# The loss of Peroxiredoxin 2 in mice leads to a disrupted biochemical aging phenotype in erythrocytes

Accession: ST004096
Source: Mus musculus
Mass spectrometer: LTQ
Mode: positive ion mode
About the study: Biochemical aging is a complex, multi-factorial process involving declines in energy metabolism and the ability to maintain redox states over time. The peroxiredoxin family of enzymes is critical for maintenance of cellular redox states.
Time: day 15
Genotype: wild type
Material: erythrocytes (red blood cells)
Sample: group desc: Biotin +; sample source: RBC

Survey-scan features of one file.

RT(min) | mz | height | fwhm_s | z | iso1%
6.27 | 320.8 | 3.5e4 | 6 | - | -
6.27 | 520.3 | 2.9e4 | 3 | - | -
6.27 | 340.3 | 2.8e4 | 7 | - | -
6.27 | 868.4 | 2.4e4 | 3 | - | -
6.27 | 311.7 | 2.4e4 | 3 | - | -
6.27 | 317.2 | 2.4e4 | 7 | - | -
6.27 | 294.0 | 2.2e4 | 6 | - | -
6.27 | 306.0 | 2.2e4 | 8 | - | -
6.27 | 625.9 | 2.1e4 | 4 | - | -
6.27 | 530.8 | 2.1e4 | 3 | - | -
6.27 | 540.4 | 2.0e4 | 3 | - | -
6.27 | 522.9 | 1.9e4 | 2 | - | -
6.27 | 769.3 | 1.8e4 | 3 | - | -
6.27 | 891.1 | 1.8e4 | 2 | - | -
6.27 | 733.3 | 1.8e4 | 2 | - | -
6.27 | 472.2 | 1.7e4 | 3 | - | -
6.27 | 452.8 | 1.5e4 | 5 | - | -
6.27 | 381.0 | 1.1e4 | 4 | - | -
6.27 | 807.5 | 7.3e4 | 6 | - | -
6.27 | 825.2 | 6.8e4 | 3 | - | -
6.27 | 801.1 | 5.4e4 | 1 | - | -
6.27 | 212.1 | 4.6e4 | 21 | - | -
6.27 | 824.1 | 3.8e4 | 2 | - | -
6.27 | 456.3 | 2.9e4 | 9 | - | -
6.27 | 381.4 | 2.7e4 | 3 | - | -
6.27 | 235.1 | 2.6e4 | 14 | - | -
6.27 | 309.1 | 2.6e4 | 2 | - | -
6.27 | 334.1 | 2.4e4 | 3 | - | -
6.27 | 379.3 | 2.3e4 | 8 | - | -
6.27 | 848.6 | 2.2e4 | 2 | - | -
6.27 | 241.1 | 2.2e4 | 16 | - | -
6.27 | 260.1 | 2.2e4 | 13 | - | -
6.27 | 320.2 | 2.1e4 | 6 | - | -
6.27 | 319.5 | 1.7e4 | 3 | - | -
6.27 | 238.1 | 1.6e4 | 4 | - | -
6.27 | 414.8 | 1.6e4 | 4 | - | -
6.27 | 462.1 | 1.6e4 | 6 | - | -
6.27 | 352.1 | 1.4e4 | 3 | - | -
6.27 | 486.5 | 1.0e4 | 3 | - | -
6.28 | 207.9 | 7.4e4 | 5 | - | -
